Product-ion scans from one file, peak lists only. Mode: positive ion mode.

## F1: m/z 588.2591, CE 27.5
"Peak m/z","rel. int."
"320.092","1.000"
"588.259","0.364"
"292.096","0.029"
"336.123","0.028"

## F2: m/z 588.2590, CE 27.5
"Peak m/z","rel. int."
"320.092","1.000"
"588.259","0.421"
"292.097","0.024"
"336.124","0.023"

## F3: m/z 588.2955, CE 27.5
"Peak m/z","rel. int."
"320.092","1.000"
"588.295","0.374"

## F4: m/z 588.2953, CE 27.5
"Peak m/z","rel. int."
"588.294","1.000"
"334.108","0.771"
"58.066","0.620"
"319.084","0.476"
"265.086","0.350"
"297.113","0.285"
"282.088","0.127"
"318.077","0.118"
"320.091","0.115"
"237.091","0.097"

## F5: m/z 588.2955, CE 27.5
"Peak m/z","rel. int."
"320.092","1.000"
"588.295","0.365"
"292.096","0.025"

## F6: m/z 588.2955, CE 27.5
"Peak m/z","rel. int."
"320.092","1.000"
"588.295","0.374"

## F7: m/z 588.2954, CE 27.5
"Peak m/z","rel. int."
"320.092","1.000"
"588.295","0.362"
"292.097","0.029"

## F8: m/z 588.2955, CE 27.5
"Peak m/z","rel. int."
"320.092","1.000"
"588.296","0.372"
"292.097","0.020"

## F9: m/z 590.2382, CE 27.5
"Peak m/z","rel. int."
"320.092","1.000"
"590.241","0.205"
"336.123","0.067"
"292.096","0.039"
"321.097","0.027"

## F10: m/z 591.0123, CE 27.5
"Peak m/z","rel. int."
"248.896","1.000"
"94.930","0.440"
"206.886","0.240"
"591.010","0.028"
"150.919","0.025"

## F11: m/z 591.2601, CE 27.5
"Peak m/z","rel. int."
"591.260","1.000"
"531.239","0.215"
"503.200","0.062"
"473.233","0.044"
"477.231","0.040"
"487.250","0.037"
"532.243","0.032"
"562.219","0.018"
"476.218","0.017"
"459.259","0.015"

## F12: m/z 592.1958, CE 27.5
"Peak m/z","rel. int."
"592.197","1.000"
"488.135","0.381"
"420.144","0.377"
"405.120","0.157"
"337.131","0.114"
"336.122","0.085"
"309.099","0.081"
"320.090","0.081"
"184.074","0.069"
"473.111","0.057"

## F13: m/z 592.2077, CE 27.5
"Peak m/z","rel. int."
"320.092","1.000"
"292.097","0.033"
"336.122","0.024"

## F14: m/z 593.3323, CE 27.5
"Peak m/z","rel. int."
"285.076","1.000"
"447.129","0.260"
"320.092","0.170"
"297.221","0.125"
"99.045","0.108"
"336.123","0.067"
"337.127","0.067"
"85.029","0.035"
"315.232","0.032"
"71.050","0.031"

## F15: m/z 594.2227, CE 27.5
"Peak m/z","rel. int."
"320.092","1.000"
"594.224","0.092"
"336.123","0.047"
"292.097","0.044"
"321.095","0.044"
"286.079","0.039"
"285.076","0.034"
"322.101","0.020"

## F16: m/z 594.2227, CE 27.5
"Peak m/z","rel. int."
"320.092","1.000"
"594.224","0.092"
"336.123","0.047"
"292.097","0.044"
"321.095","0.044"
"286.079","0.039"
"285.076","0.034"
"322.101","0.020"

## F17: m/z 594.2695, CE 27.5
"Peak m/z","rel. int."
"336.123","1.000"
"594.270","0.898"
"321.099","0.290"
"218.081","0.261"
"337.126","0.222"
"286.079","0.152"
"285.076","0.125"
"203.107","0.084"
"320.092","0.079"
"292.097","0.069"

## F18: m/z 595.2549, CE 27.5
"Peak m/z","rel. int."
"595.255","1.000"
"535.234","0.506"
"462.205","0.155"
"507.245","0.155"
"435.216","0.107"
"463.209","0.067"
"434.212","0.054"
"475.213","0.042"
"567.260","0.039"
"448.190","0.022"

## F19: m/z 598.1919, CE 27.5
"Peak m/z","rel. int."
"320.092","1.000"
"598.190","0.286"
"292.096","0.052"

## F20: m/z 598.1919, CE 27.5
"Peak m/z","rel. int."
"320.092","1.000"
"598.190","0.286"
"292.096","0.052"

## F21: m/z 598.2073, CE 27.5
"Peak m/z","rel. int."
"598.206","1.000"
"500.171","0.654"
"484.139","0.399"
"485.147","0.325"
"456.144","0.291"
"470.123","0.158"
"468.144","0.080"
"336.124","0.067"
"334.108","0.039"
"337.127","0.029"

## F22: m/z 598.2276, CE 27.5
"Peak m/z","rel. int."
"598.229","1.000"
"338.138","0.913"
"323.115","0.365"
"320.092","0.360"
"322.107","0.137"
"294.112","0.132"
"336.122","0.103"
"334.106","0.100"
"478.190","0.057"
"308.092","0.053"

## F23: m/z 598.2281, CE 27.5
"Peak m/z","rel. int."
"598.229","1.000"
"338.138","0.819"
"323.115","0.353"
"322.107","0.152"
"348.124","0.142"
"336.123","0.141"
"334.107","0.140"
"320.092","0.139"
"294.112","0.104"
"321.100","0.062"

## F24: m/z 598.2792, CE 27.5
"Peak m/z","rel. int."
"598.280","1.000"
"332.091","0.354"
"346.107","0.271"
"360.123","0.243"
"307.084","0.150"
"400.157","0.078"
"376.155","0.055"
"308.092","0.047"
"334.108","0.032"
"320.092","0.028"

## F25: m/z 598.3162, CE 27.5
"Peak m/z","rel. int."
"320.092","1.000"
"598.316","0.253"
"292.096","0.027"

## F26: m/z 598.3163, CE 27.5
"Peak m/z","rel. int."
"320.092","1.000"
"598.318","0.246"
"292.097","0.031"

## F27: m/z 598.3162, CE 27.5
"Peak m/z","rel. int."
"320.092","1.000"
"598.316","0.258"
"292.097","0.034"

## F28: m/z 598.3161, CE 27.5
"Peak m/z","rel. int."
"320.092","1.000"
"598.316","0.256"
"292.097","0.031"

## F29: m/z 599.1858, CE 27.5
"Peak m/z","rel. int."
"319.070","1.000"
"599.185","0.698"
"337.080","0.646"
"217.038","0.469"
"199.028","0.161"
"175.028","0.136"
"235.049","0.107"
"229.038","0.079"
"193.039","0.071"
"237.029","0.067"

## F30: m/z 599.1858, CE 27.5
"Peak m/z","rel. int."
"319.070","1.000"
"599.185","0.698"
"337.080","0.646"
"217.038","0.469"
"199.028","0.161"
"175.028","0.136"
"235.049","0.107"
"229.038","0.079"
"193.039","0.071"
"237.029","0.067"

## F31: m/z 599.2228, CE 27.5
"Peak m/z","rel. int."
"437.171","1.000"
"599.224","0.547"
"377.150","0.112"
"70.066","0.042"
"177.055","0.038"
"321.096","0.026"
"320.093","0.024"
"225.171","0.022"
"359.139","0.021"
"291.086","0.020"

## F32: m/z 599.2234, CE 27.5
"Peak m/z","rel. int."
"437.171","1.000"
"599.222","0.546"
"321.095","0.280"
"320.092","0.167"
"377.150","0.117"

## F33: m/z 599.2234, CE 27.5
"Peak m/z","rel. int."
"437.171","1.000"
"599.222","0.546"
"321.095","0.280"
"320.092","0.167"
"377.150","0.117"

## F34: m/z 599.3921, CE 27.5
"Peak m/z","rel. int."
"599.394","1.000"
"178.060","0.053"
"290.270","0.035"
"259.061","0.030"
"256.263","0.028"
"581.061","0.025"
"55.055","0.024"
"146.817","0.020"
"52.035","0.019"

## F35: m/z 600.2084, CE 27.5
"Peak m/z","rel. int."
"325.094","1.000"
"600.207","0.814"
"340.118","0.673"
"310.071","0.293"
"99.045","0.051"
"296.094","0.040"
"307.084","0.028"

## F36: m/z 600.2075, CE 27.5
"Peak m/z","rel. int."
"325.094","1.000"
"340.118","0.745"
"600.207","0.661"
"310.071","0.283"
"296.092","0.031"
"307.086","0.026"

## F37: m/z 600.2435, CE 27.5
"Peak m/z","rel. int."
"336.123","1.000"
"600.245","0.304"
"320.092","0.101"
"321.099","0.099"
"292.096","0.031"

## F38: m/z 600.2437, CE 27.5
"Peak m/z","rel. int."
"336.123","1.000"
"600.245","0.351"
"321.099","0.155"
"320.091","0.071"
"292.096","0.041"

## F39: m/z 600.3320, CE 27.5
"Peak m/z","rel. int."
"320.092","1.000"
"600.333","0.304"
"308.091","0.118"
"292.098","0.113"
"318.075","0.034"

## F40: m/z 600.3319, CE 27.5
"Peak m/z","rel. int."
"322.107","1.000"
"600.332","0.293"
"307.084","0.120"

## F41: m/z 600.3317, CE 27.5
"Peak m/z","rel. int."
"320.092","1.000"
"600.332","0.313"
"292.097","0.115"
"308.092","0.106"

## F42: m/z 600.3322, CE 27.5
"Peak m/z","rel. int."
"322.107","1.000"
"600.333","0.283"
"307.084","0.124"

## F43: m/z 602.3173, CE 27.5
"Peak m/z","rel. int."
"334.107","1.000"
"319.084","0.514"
"283.206","0.276"
"336.123","0.161"
"318.076","0.119"
"265.195","0.091"
"290.081","0.089"
"301.216","0.072"
"319.227","0.071"
"197.132","0.062"

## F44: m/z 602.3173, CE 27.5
"Peak m/z","rel. int."
"334.107","1.000"
"319.084","0.514"
"283.206","0.276"
"336.123","0.161"
"318.076","0.119"
"265.195","0.091"
"290.081","0.089"
"301.216","0.072"
"319.227","0.071"
"197.132","0.062"

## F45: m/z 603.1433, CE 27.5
"Peak m/z","rel. int."
"603.140","1.000"
"364.118","0.293"
"587.110","0.139"
"320.092","0.132"
"559.116","0.114"
"557.135","0.103"
"349.094","0.100"
"528.133","0.092"
"573.093","0.091"
"513.109","0.083"

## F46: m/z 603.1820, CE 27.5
"Peak m/z","rel. int."
"325.094","1.000"
"603.180","0.798"
"340.118","0.694"
"310.071","0.285"
"335.110","0.099"
"334.107","0.057"
"296.092","0.050"
"320.088","0.047"
"529.147","0.022"
"324.087","0.020"

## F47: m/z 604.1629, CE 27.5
"Peak m/z","rel. int."
"334.107","1.000"
"319.084","0.611"
"604.162","0.390"
"318.076","0.178"
"290.081","0.119"
"304.060","0.118"
"336.122","0.060"
"302.080","0.044"
"320.093","0.043"
"356.100","0.025"

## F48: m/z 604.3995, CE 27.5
"Peak m/z","rel. int."
"604.406","1.000"
"58.066","0.917"
"322.107","0.503"
"265.085","0.448"
"297.111","0.419"
"306.075","0.214"
"321.100","0.199"
"282.089","0.176"
"307.083","0.083"
"237.091","0.067"

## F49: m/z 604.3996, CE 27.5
"Peak m/z","rel. int."
"604.400","1.000"
"58.066","0.726"
"265.086","0.444"
"297.112","0.318"
"267.103","0.087"
"237.091","0.070"
"282.088","0.069"
"334.109","0.031"
"327.200","0.021"
"284.105","0.020"

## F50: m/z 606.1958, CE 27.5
"Peak m/z","rel. int."
"606.196","1.000"
"334.107","0.357"
"370.107","0.344"
"442.130","0.162"
"319.083","0.156"
"514.148","0.153"
"336.122","0.136"
"544.198","0.121"
"508.159","0.118"
"335.111","0.112"

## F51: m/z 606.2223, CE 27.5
"Peak m/z","rel. int."
"334.107","1.000"
"319.084","0.465"
"606.225","0.411"
"318.076","0.106"
"320.092","0.093"
"290.081","0.076"
"304.060","0.071"
"336.125","0.033"

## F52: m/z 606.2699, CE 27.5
"Peak m/z","rel. int."
"320.092","1.000"
"606.271","0.355"
"336.123","0.146"
"321.097","0.064"
"292.097","0.044"

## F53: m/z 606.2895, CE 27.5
"Peak m/z","rel. int."
"606.296","1.000"
"58.066","0.814"
"265.086","0.623"
"297.112","0.507"
"192.102","0.181"
"85.066","0.174"
"237.092","0.156"
"342.133","0.134"
"282.089","0.120"
"208.098","0.099"

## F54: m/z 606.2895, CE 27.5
"Peak m/z","rel. int."
"606.296","1.000"
"58.066","0.814"
"265.086","0.623"
"297.112","0.507"
"192.102","0.181"
"85.066","0.174"
"237.092","0.156"
"342.133","0.134"
"282.089","0.120"
"208.098","0.099"

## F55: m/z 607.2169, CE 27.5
"Peak m/z","rel. int."
"334.107","1.000"
"319.084","0.430"
"318.076","0.102"
"290.081","0.078"
"304.060","0.072"
"302.081","0.030"
"607.219","0.025"

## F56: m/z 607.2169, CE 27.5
"Peak m/z","rel. int."
"334.107","1.000"
"319.084","0.430"
"318.076","0.102"
"290.081","0.078"
"304.060","0.072"
"302.081","0.030"
"607.219","0.025"

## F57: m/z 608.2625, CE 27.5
"Peak m/z","rel. int."
"608.263","1.000"
"475.212","0.234"
"549.249","0.196"
"67.055","0.080"
"81.071","0.079"
"477.226","0.073"
"476.219","0.064"
"447.219","0.060"
"593.239","0.057"
"293.176","0.049"

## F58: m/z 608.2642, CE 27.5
"Peak m/z","rel. int."
"608.265","1.000"
"538.186","0.235"
"539.191","0.087"
"438.131","0.077"
"524.173","0.072"
"410.138","0.065"
"397.132","0.041"
"511.200","0.037"
"320.093","0.020"
"434.160","0.017"

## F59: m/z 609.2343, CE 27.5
"Peak m/z","rel. int."
"609.236","1.000"
"521.219","0.296"
"549.216","0.212"
"448.189","0.118"
"493.228","0.116"
"449.194","0.102"
"421.201","0.066"
"420.194","0.056"
"476.218","0.050"
"477.227","0.050"

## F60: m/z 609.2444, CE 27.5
"Peak m/z","rel. int."
"336.123","1.000"
"609.244","0.434"
"321.100","0.297"
"339.142","0.161"
"338.138","0.148"
"320.091","0.087"
"292.096","0.075"
"324.119","0.062"
"323.113","0.052"
"322.106","0.031"

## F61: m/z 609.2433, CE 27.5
"Peak m/z","rel. int."
"336.123","1.000"
"609.242","0.459"
"321.099","0.289"
"320.091","0.102"
"337.126","0.093"
"292.096","0.073"
"322.104","0.038"
"306.075","0.026"

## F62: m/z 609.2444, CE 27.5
"Peak m/z","rel. int."
"336.123","1.000"
"609.244","0.434"
"321.100","0.297"
"339.142","0.161"
"338.138","0.148"
"320.091","0.087"
"292.096","0.075"
"324.119","0.062"
"323.113","0.052"
"322.106","0.031"

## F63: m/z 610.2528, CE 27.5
"Peak m/z","rel. int."
"336.123","1.000"
"321.099","0.330"
"320.091","0.139"
"97.029","0.118"
"292.097","0.111"
"177.055","0.109"
"167.033","0.062"
"610.260","0.060"
"291.086","0.054"
"306.076","0.030"

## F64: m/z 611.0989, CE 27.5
"Peak m/z","rel. int."
"268.982","1.000"
"381.079","0.049"
"268.952","0.033"

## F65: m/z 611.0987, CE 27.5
"Peak m/z","rel. int."
"268.982","1.000"
"381.079","0.068"
"268.953","0.036"

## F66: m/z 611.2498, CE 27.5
"Peak m/z","rel. int."
"611.259","1.000"
"551.230","0.364"
"478.197","0.113"
"521.246","0.112"
"479.205","0.080"
"581.268","0.051"
"523.205","0.047"
"447.212","0.038"
"60.045","0.036"
"507.237","0.032"

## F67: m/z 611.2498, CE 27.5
"Peak m/z","rel. int."
"611.251","1.000"
"172.953","0.311"
"449.196","0.226"
"228.978","0.207"
"335.005","0.149"
"154.942","0.143"
"210.968","0.143"
"190.963","0.094"
"316.991","0.087"
"319.079","0.056"

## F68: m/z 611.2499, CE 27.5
"Peak m/z","rel. int."
"611.251","1.000"
"172.952","0.307"
"228.978","0.304"
"154.942","0.224"
"449.196","0.192"
"210.968","0.179"
"190.963","0.141"
"316.994","0.119"
"335.005","0.100"
"393.170","0.051"

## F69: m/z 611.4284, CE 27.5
"Peak m/z","rel. int."
"611.426","1.000"
"334.106","0.061"
"81.070","0.059"
"67.055","0.055"
"95.086","0.053"
"333.204","0.053"
"107.086","0.045"
"109.102","0.045"
"93.070","0.039"
"131.086","0.037"

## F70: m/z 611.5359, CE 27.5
"Peak m/z","rel. int."
"316.285","1.000"
"60.045","0.880"
"280.264","0.114"
"95.086","0.083"
"298.274","0.080"
"81.071","0.068"
"67.055","0.040"
"56.050","0.035"
"69.071","0.035"
"83.086","0.032"

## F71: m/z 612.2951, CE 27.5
"Peak m/z","rel. int."
"320.092","1.000"
"612.296","0.410"
"292.098","0.034"

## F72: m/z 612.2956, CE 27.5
"Peak m/z","rel. int."
"320.092","1.000"
"612.296","0.395"
"292.097","0.024"

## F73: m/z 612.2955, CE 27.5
"Peak m/z","rel. int."
"320.092","1.000"
"612.295","0.314"

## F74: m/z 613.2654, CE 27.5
"Peak m/z","rel. int."
"613.263","1.000"
"569.275","0.864"
"551.265","0.456"
"320.092","0.363"
"321.095","0.243"
"519.238","0.236"
"501.229","0.216"
"537.253","0.161"
"318.240","0.114"
"492.252","0.084"

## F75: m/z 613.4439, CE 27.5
"Peak m/z","rel. int."
"613.441","1.000"
"242.247","0.065"
"81.070","0.059"
"95.086","0.047"
"110.033","0.047"
"267.034","0.045"
"522.313","0.041"
"112.114","0.040"
"201.238","0.037"
"151.013","0.036"

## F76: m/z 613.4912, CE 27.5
"Peak m/z","rel. int."
"318.240","1.000"
"178.086","0.076"
"179.090","0.035"
"320.092","0.026"
"60.045","0.025"

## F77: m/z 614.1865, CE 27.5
"Peak m/z","rel. int."
"452.134","1.000"
"614.183","0.083"
"348.122","0.052"

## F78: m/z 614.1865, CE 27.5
"Peak m/z","rel. int."
"452.134","1.000"
"614.186","0.108"
"348.123","0.045"

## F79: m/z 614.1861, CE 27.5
"Peak m/z","rel. int."
"452.134","1.000"
"614.184","0.076"
"348.123","0.050"

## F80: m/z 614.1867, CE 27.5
"Peak m/z","rel. int."
"452.134","1.000"
"614.184","0.286"
"348.122","0.054"

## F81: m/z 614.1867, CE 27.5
"Peak m/z","rel. int."
"452.134","1.000"
"614.186","0.078"
"348.123","0.049"

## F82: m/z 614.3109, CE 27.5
"Peak m/z","rel. int."
"320.092","1.000"
"614.311","0.412"
"292.096","0.028"

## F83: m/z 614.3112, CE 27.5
"Peak m/z","rel. int."
"320.092","1.000"
"614.312","0.150"
"292.096","0.026"

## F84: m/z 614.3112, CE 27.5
"Peak m/z","rel. int."
"320.092","1.000"
"614.312","0.379"

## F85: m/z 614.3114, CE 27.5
"Peak m/z","rel. int."
"320.092","1.000"
"614.312","0.173"
"292.097","0.025"

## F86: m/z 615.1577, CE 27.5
"Peak m/z","rel. int."
"234.990","1.000"
"335.042","0.877"
"317.032","0.728"
"615.156","0.336"
"215.000","0.220"
"233.011","0.179"
"216.979","0.131"
"253.000","0.098"
"227.000","0.093"
"245.010","0.086"

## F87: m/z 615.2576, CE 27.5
"Peak m/z","rel. int."
"539.242","1.000"
"510.203","0.177"
"615.258","0.153"
"524.218","0.072"

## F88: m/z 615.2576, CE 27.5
"Peak m/z","rel. int."
"539.242","1.000"
"615.261","0.289"
"510.203","0.168"
"524.219","0.074"
"439.700","0.028"
"358.402","0.027"
"142.178","0.026"
"543.707","0.026"
"218.209","0.024"
"281.017","0.024"

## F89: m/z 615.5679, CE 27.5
"Peak m/z","rel. int."
"337.126","1.000"
"336.123","0.856"
"318.300","0.295"
"60.045","0.230"
"321.096","0.122"
"320.092","0.094"
"322.103","0.069"
"282.279","0.065"
"300.289","0.040"
"292.095","0.024"

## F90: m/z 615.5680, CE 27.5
"Peak m/z","rel. int."
"337.126","1.000"
"336.123","0.874"
"318.300","0.675"
"60.045","0.517"
"321.097","0.166"
"320.092","0.161"
"282.279","0.121"
"290.269","0.061"
"300.290","0.059"
"322.103","0.055"

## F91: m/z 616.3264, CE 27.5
"Peak m/z","rel. int."
"320.092","1.000"
"616.325","0.380"
"336.123","0.277"
"321.099","0.074"
"292.097","0.038"

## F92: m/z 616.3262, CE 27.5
"Peak m/z","rel. int."
"320.092","1.000"
"616.326","0.371"
"292.096","0.026"
"322.107","0.026"
"321.095","0.022"

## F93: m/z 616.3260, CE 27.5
"Peak m/z","rel. int."
"320.092","1.000"
"616.327","0.062"
"230.248","0.048"
"292.098","0.032"
"322.107","0.023"

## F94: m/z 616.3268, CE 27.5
"Peak m/z","rel. int."
"320.092","1.000"
"616.326","0.380"
"336.123","0.215"
"321.099","0.063"
"292.097","0.032"

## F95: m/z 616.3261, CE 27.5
"Peak m/z","rel. int."
"320.092","1.000"
"616.330","0.083"
"292.097","0.025"
"322.106","0.023"

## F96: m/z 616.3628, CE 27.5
"Peak m/z","rel. int."
"338.138","1.000"
"616.364","0.371"
"323.115","0.352"
"320.092","0.187"
"322.107","0.102"
"294.112","0.089"
"337.126","0.067"
"308.092","0.039"
"336.123","0.033"

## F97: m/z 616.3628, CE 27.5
"Peak m/z","rel. int."
"320.092","1.000"
"336.123","0.638"
"321.099","0.193"
"292.097","0.070"

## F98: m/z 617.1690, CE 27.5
"Peak m/z","rel. int."
"617.169","1.000"
"424.970","0.065"
"341.886","0.037"
"212.854","0.036"
"197.061","0.032"
"187.816","0.031"
"91.950","0.028"

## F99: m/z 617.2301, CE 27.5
"Peak m/z","rel. int."
"617.231","1.000"
"317.179","0.351"
"282.979","0.261"
"320.092","0.197"
"321.095","0.182"
"300.990","0.138"
"264.968","0.128"
"201.007","0.126"
"335.189","0.120"
"161.013","0.080"

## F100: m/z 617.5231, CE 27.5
"Peak m/z","rel. int."
"617.523","1.000"
"336.251","0.177"
"256.264","0.027"
"88.076","0.024"
"338.266","0.011"
"242.248","0.008"
"599.510","0.007"
"95.086","0.006"
"272.260","0.006"
"320.258","0.006"

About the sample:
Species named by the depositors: Coptis chinensis
MS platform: Q Exactive
Study: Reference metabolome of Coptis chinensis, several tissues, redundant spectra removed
